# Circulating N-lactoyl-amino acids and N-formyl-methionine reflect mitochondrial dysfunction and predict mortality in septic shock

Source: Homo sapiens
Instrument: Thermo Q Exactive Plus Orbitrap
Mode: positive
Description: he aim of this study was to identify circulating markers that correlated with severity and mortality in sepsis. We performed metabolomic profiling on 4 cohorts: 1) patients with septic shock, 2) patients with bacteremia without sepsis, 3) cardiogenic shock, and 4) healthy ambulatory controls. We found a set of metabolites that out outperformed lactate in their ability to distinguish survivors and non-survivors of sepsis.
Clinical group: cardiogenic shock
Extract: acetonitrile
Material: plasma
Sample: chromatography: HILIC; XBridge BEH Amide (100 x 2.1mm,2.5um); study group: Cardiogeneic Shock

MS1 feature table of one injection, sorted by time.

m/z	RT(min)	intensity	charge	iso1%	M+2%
184.118	3.63	2.7e5	-	-	-
160.076	3.63	2.3e5	-	-	-
454.293	3.63	2.2e5	1	28	-
147.065	3.63	1.8e5	-	-	-
397.045	3.63	1.7e5	-	-	-
509.335	3.63	1.7e5	-	-	-
452.045	3.63	1.2e5	-	-	-
129.055	3.63	1.1e5	-	-	-
341.045	3.63	1.0e5	-	-	-
149.081	3.63	9.3e4	-	-	-
450.322	3.63	9.2e4	-	-	-
111.044	3.63	8.8e4	-	-	-
288.092	3.63	7.8e4	-	-	-
119.070	3.63	7.6e4	-	-	-
323.135	3.63	7.2e4	-	-	-
530.279	3.63	6.9e4	-	-	-
366.548	3.63	6.5e4	-	-	-
713.093	3.63	5.9e4	-	-	-
231.170	3.63	5.5e4	-	-	-
259.104	3.63	5.5e4	-	-	-
254.102	3.63	5.1e4	-	-	-
175.077	3.63	4.7e4	-	-	-
297.145	3.63	4.5e4	-	-	-
235.044	3.63	4.4e4	-	-	-
75.044	3.63	4.3e4	-	-	-
95.024	3.63	4.3e4	-	-	-
394.047	3.63	4.3e4	-	-	-
287.044	3.65	5.1e5	-	-	-
283.008	3.65	3.6e5	1	15	95
339.048	3.65	2.0e5	-	-	-
148.043	3.65	1.9e5	-	-	-
285.135	3.65	1.6e5	-	-	-
158.081	3.65	1.2e5	-	-	-
88.064	3.65	7.8e4	-	-	-
265.981	3.65	7.4e4	-	-	-
267.979	3.65	6.3e4	-	-	-
332.243	3.65	6.3e4	-	-	-
630.421	3.65	5.9e4	-	-	-
364.552	3.65	4.9e4	-	-	-
101.035	3.65	4.5e4	-	-	-
